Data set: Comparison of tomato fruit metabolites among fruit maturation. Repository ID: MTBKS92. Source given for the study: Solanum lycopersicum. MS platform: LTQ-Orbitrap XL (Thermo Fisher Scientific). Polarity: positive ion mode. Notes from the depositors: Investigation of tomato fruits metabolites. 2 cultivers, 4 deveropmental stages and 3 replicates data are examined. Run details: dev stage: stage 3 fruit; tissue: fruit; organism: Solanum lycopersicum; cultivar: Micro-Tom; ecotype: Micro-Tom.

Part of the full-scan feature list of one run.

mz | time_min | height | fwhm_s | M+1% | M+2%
189.787 | 20.58 | 5.7e4 | 18 | - | -
199.229 | 20.58 | 4.7e4 | 21 | - | -
241.071 | 20.61 | 3.1e5 | 22 | - | -
570.287 | 20.61 | 2.8e5 | 26 | 48 | -
1275.619 | 20.61 | 1.5e5 | 14 | - | -
577.538 | 20.61 | 1.3e5 | 22 | - | -
472.245 | 20.61 | 1.1e5 | 18 | - | -
327.504 | 20.61 | 9.5e4 | 11 | - | -
123.173 | 20.61 | 7.9e4 | 10 | - | -
1271.453 | 20.61 | 7.6e4 | 7 | 125 | -
290.142 | 20.61 | 6.7e4 | 9 | - | -
355.160 | 20.61 | 6.5e4 | 24 | - | -
702.330 | 20.61 | 6.5e4 | 21 | - | -
487.142 | 20.61 | 5.6e4 | 11 | - | -
108.502 | 20.61 | 5.3e4 | 21 | - | -
189.795 | 20.61 | 4.8e4 | 14 | - | -
407.733 | 20.63 | 3.4e5 | 24 | 60 | -
472.342 | 20.63 | 2.7e5 | 7 | - | -
900.495 | 20.63 | 2.2e5 | 8 | 47 | -
647.300 | 20.63 | 2.2e5 | 25 | 48 | -
754.424 | 20.63 | 1.3e5 | 13 | 36 | -
577.553 | 20.63 | 1.1e5 | 14 | - | -
577.509 | 20.63 | 9.8e4 | 14 | - | -
577.423 | 20.63 | 9.1e4 | 12 | 69 | -
577.459 | 20.63 | 8.5e4 | 13 | - | -
577.616 | 20.63 | 8.3e4 | 20 | - | -
317.778 | 20.63 | 6.9e4 | 18 | - | -
189.770 | 20.63 | 6.9e4 | 24 | - | -
182.081 | 20.63 | 4.7e4 | 55 | - | -
554.288 | 20.65 | 4.1e5 | 7 | - | -
946.501 | 20.65 | 2.9e5 | 18 | 49 | 20
1189.581 | 20.65 | 2.1e5 | 8 | 106 | -
645.544 | 20.65 | 2.0e5 | 7 | - | -
317.653 | 20.65 | 1.9e5 | 17 | - | -
189.736 | 20.65 | 1.9e5 | 18 | - | -
189.741 | 20.65 | 1.5e5 | 20 | - | -
260.222 | 20.65 | 1.4e5 | 7 | - | -
1271.864 | 20.65 | 1.4e5 | 10 | - | -
199.240 | 20.65 | 1.3e5 | 8 | - | -
317.903 | 20.65 | 1.2e5 | 20 | - | -
657.328 | 20.65 | 1.0e5 | 11 | - | -
577.592 | 20.65 | 1.0e5 | 14 | - | -
457.133 | 20.65 | 9.9e4 | 18 | - | -
326.011 | 20.65 | 9.2e4 | 13 | - | -
141.513 | 20.65 | 8.9e4 | 15 | - | -
577.721 | 20.65 | 8.3e4 | 11 | - | -
198.442 | 20.65 | 7.9e4 | 14 | - | -
189.723 | 20.65 | 7.6e4 | 30 | - | -
189.778 | 20.65 | 7.1e4 | 24 | - | -
189.775 | 20.65 | 7.0e4 | 24 | - | -
111.044 | 20.65 | 7.0e4 | 59 | - | -
189.768 | 20.65 | 6.9e4 | 25 | - | -
421.134 | 20.65 | 6.8e4 | 27 | - | -
936.516 | 20.65 | 5.9e4 | 13 | - | -
577.368 | 20.65 | 5.9e4 | 22 | - | -
189.687 | 20.65 | 5.6e4 | 18 | - | -
189.792 | 20.65 | 5.5e4 | 20 | - | -
794.059 | 20.65 | 5.5e4 | 11 | - | -
217.071 | 20.65 | 5.0e4 | 25 | - | -
252.087 | 20.65 | 4.9e4 | 24 | - | -
170.008 | 20.65 | 4.6e4 | 13 | - | -
644.298 | 20.68 | 2.0e5 | 24 | - | -
1271.160 | 20.68 | 1.7e5 | 17 | 182 | -
1271.042 | 20.68 | 1.5e5 | 10 | 128 | -
815.491 | 20.68 | 1.4e5 | 20 | - | -
1276.944 | 20.68 | 1.4e5 | 11 | - | -
645.795 | 20.68 | 1.3e5 | 22 | - | -
199.242 | 20.68 | 1.3e5 | 11 | - | -
437.525 | 20.68 | 1.1e5 | 27 | - | -
577.603 | 20.68 | 1.1e5 | 10 | - | -
652.386 | 20.68 | 1.0e5 | 14 | - | -
577.579 | 20.68 | 9.5e4 | 18 | - | -
189.752 | 20.68 | 9.0e4 | 27 | - | -
189.749 | 20.68 | 8.9e4 | 27 | - | -
133.050 | 20.68 | 8.9e4 | 24 | - | -
189.710 | 20.68 | 8.7e4 | 27 | - | -
189.718 | 20.68 | 8.5e4 | 27 | - | -
189.758 | 20.68 | 8.3e4 | 28 | - | -
189.766 | 20.68 | 7.6e4 | 22 | - | -
189.721 | 20.68 | 7.4e4 | 30 | - | -
641.550 | 20.68 | 7.4e4 | 22 | - | -
189.761 | 20.68 | 7.2e4 | 27 | - | -
189.715 | 20.68 | 7.1e4 | 31 | - | -
803.727 | 20.68 | 6.8e4 | 21 | - | -
199.261 | 20.68 | 6.6e4 | 15 | - | -
189.698 | 20.68 | 6.5e4 | 25 | - | -
189.701 | 20.68 | 6.0e4 | 30 | - | -
189.695 | 20.68 | 5.7e4 | 22 | - | -
189.693 | 20.68 | 5.6e4 | 20 | - | -
189.784 | 20.68 | 5.5e4 | 18 | - | -
189.690 | 20.68 | 5.4e4 | 21 | - | -
189.781 | 20.68 | 5.4e4 | 24 | - | -
203.866 | 20.68 | 5.3e4 | 24 | - | -
277.092 | 20.68 | 4.7e4 | 25 | - | -
189.801 | 20.68 | 4.6e4 | 11 | - | -
636.810 | 20.70 | 3.6e5 | 22 | - | -
474.256 | 20.70 | 3.0e5 | 24 | - | -
115.039 | 20.70 | 2.9e5 | 25 | - | -
853.082 | 20.70 | 2.6e5 | 8 | - | -
644.336 | 20.70 | 2.0e5 | 10 | 56 | -
574.374 | 20.70 | 1.9e5 | 15 | 36 | -
670.788 | 20.70 | 1.8e5 | 18 | - | -
199.245 | 20.70 | 1.7e5 | 17 | - | -
1270.854 | 20.70 | 1.6e5 | 8 | 105 | -
203.615 | 20.70 | 1.4e5 | 24 | - | -
577.677 | 20.70 | 1.3e5 | 22 | - | -
189.743 | 20.70 | 1.2e5 | 27 | - | -
189.729 | 20.70 | 1.2e5 | 28 | - | -
1030.522 | 20.70 | 1.1e5 | 13 | 49 | -
866.382 | 20.70 | 1.1e5 | 22 | - | -
652.425 | 20.70 | 1.1e5 | 13 | - | -
198.451 | 20.70 | 1.0e5 | 13 | - | -
577.773 | 20.70 | 9.9e4 | 14 | - | -
189.726 | 20.70 | 9.9e4 | 20 | - | -
686.271 | 20.70 | 9.6e4 | 18 | - | -
189.773 | 20.70 | 9.3e4 | 25 | - | -
680.032 | 20.70 | 9.1e4 | 15 | - | -
328.008 | 20.70 | 8.9e4 | 11 | - | -
189.706 | 20.70 | 8.8e4 | 22 | - | -
577.567 | 20.70 | 8.7e4 | 18 | - | -
414.337 | 20.70 | 8.3e4 | 11 | - | -
346.956 | 20.70 | 8.2e4 | 18 | - | -
701.828 | 20.70 | 8.1e4 | 15 | - | -
1270.793 | 20.70 | 7.9e4 | 10 | - | -
189.764 | 20.70 | 7.6e4 | 31 | - | -
641.299 | 20.70 | 5.9e4 | 15 | - | -
161.206 | 20.70 | 5.8e4 | 28 | - | -
189.684 | 20.70 | 5.5e4 | 18 | - | -
793.390 | 20.70 | 5.5e4 | 11 | 110 | -
1270.535 | 20.72 | 2.4e5 | 18 | 83 | -
1271.279 | 20.72 | 2.1e5 | 14 | - | -
1270.688 | 20.72 | 2.0e5 | 15 | 82 | -
865.044 | 20.72 | 1.7e5 | 18 | - | -
654.785 | 20.72 | 1.5e5 | 11 | 55 | -
525.286 | 20.72 | 1.3e5 | 14 | 48 | -
1271.216 | 20.72 | 7.1e4 | 11 | 277 | -
757.457 | 20.72 | 5.3e4 | 10 | - | -
578.405 | 20.75 | 4.1e5 | 13 | 34 | -
569.786 | 20.75 | 3.8e5 | 33 | - | -
1034.554 | 20.75 | 3.7e5 | 13 | 58 | 16
814.490 | 20.75 | 2.6e5 | 13 | - | -
814.420 | 20.75 | 2.2e5 | 22 | - | -
663.267 | 20.75 | 2.1e5 | 32 | - | -
1271.186 | 20.75 | 1.2e5 | 17 | 136 | -
1270.500 | 20.75 | 1.0e5 | 15 | 80 | -
295.111 | 20.75 | 9.7e4 | 10 | - | -
223.060 | 20.75 | 9.3e4 | 21 | - | -
637.311 | 20.75 | 9.3e4 | 22 | - | -
577.446 | 20.75 | 8.6e4 | 11 | - | -
814.405 | 20.75 | 8.6e4 | 7 | - | -
814.520 | 20.75 | 8.5e4 | 10 | - | -
524.278 | 20.75 | 8.0e4 | 8 | - | -
161.044 | 20.75 | 6.5e4 | 14 | - | -
430.331 | 20.75 | 6.4e4 | 14 | - | -
141.181 | 20.75 | 4.5e4 | 6 | - | -
855.727 | 20.77 | 1.9e5 | 24 | 80 | -
577.646 | 20.77 | 1.5e5 | 20 | - | -
685.769 | 20.77 | 1.3e5 | 14 | - | -
669.794 | 20.77 | 8.4e4 | 34 | - | -
474.181 | 20.77 | 8.0e4 | 17 | - | -
198.447 | 20.77 | 6.8e4 | 22 | - | -
457.019 | 20.77 | 5.5e4 | 8 | - | -
940.446 | 20.77 | 5.0e4 | 22 | - | -
445.253 | 20.77 | 5.0e4 | 23 | - | -
241.064 | 20.77 | 4.5e4 | 13 | - | -
1160.577 | 20.79 | 3.7e5 | 10 | 97 | -
1270.658 | 20.79 | 2.8e5 | 17 | - | -
677.783 | 20.79 | 2.4e5 | 32 | 27 | -
645.295 | 20.79 | 1.8e5 | 21 | - | -
756.453 | 20.79 | 1.5e5 | 14 | - | -
888.495 | 20.79 | 1.1e5 | 14 | 44 | -
577.703 | 20.79 | 1.0e5 | 8 | - | -
116.728 | 20.79 | 9.2e4 | 10 | - | -
199.254 | 20.79 | 8.8e4 | 14 | - | -
189.712 | 20.79 | 7.3e4 | 30 | - | -
459.756 | 20.79 | 7.2e4 | 10 | - | -
497.211 | 20.79 | 7.1e4 | 15 | - | -
1278.098 | 20.79 | 7.0e4 | 11 | - | -
814.366 | 20.79 | 6.3e4 | 20 | - | -
915.749 | 20.79 | 5.5e4 | 10 | - | -
814.340 | 20.79 | 5.4e4 | 7 | - | -
577.837 | 20.79 | 5.0e4 | 13 | - | -
738.319 | 20.79 | 4.8e4 | 24 | - | -
436.856 | 20.82 | 3.3e5 | 31 | - | -
657.789 | 20.82 | 3.2e5 | 34 | 72 | -
869.399 | 20.82 | 2.6e5 | 14 | - | -
868.730 | 20.82 | 2.3e5 | 15 | 53 | -
848.744 | 20.82 | 2.1e5 | 18 | - | -
577.627 | 20.82 | 9.9e4 | 14 | - | -
646.827 | 20.82 | 9.2e4 | 29 | - | -
814.381 | 20.82 | 8.4e4 | 22 | - | -
814.527 | 20.82 | 8.3e4 | 14 | - | -
644.277 | 20.82 | 8.0e4 | 15 | - | -
644.268 | 20.82 | 7.4e4 | 25 | - | -
198.444 | 20.82 | 6.7e4 | 17 | - | -
554.766 | 20.82 | 5.8e4 | 18 | - | -
577.784 | 20.82 | 5.7e4 | 36 | - | -
644.870 | 20.82 | 4.4e4 | 14 | - | -
865.379 | 20.84 | 3.3e5 | 22 | 86 | -
646.798 | 20.84 | 3.2e5 | 31 | - | -
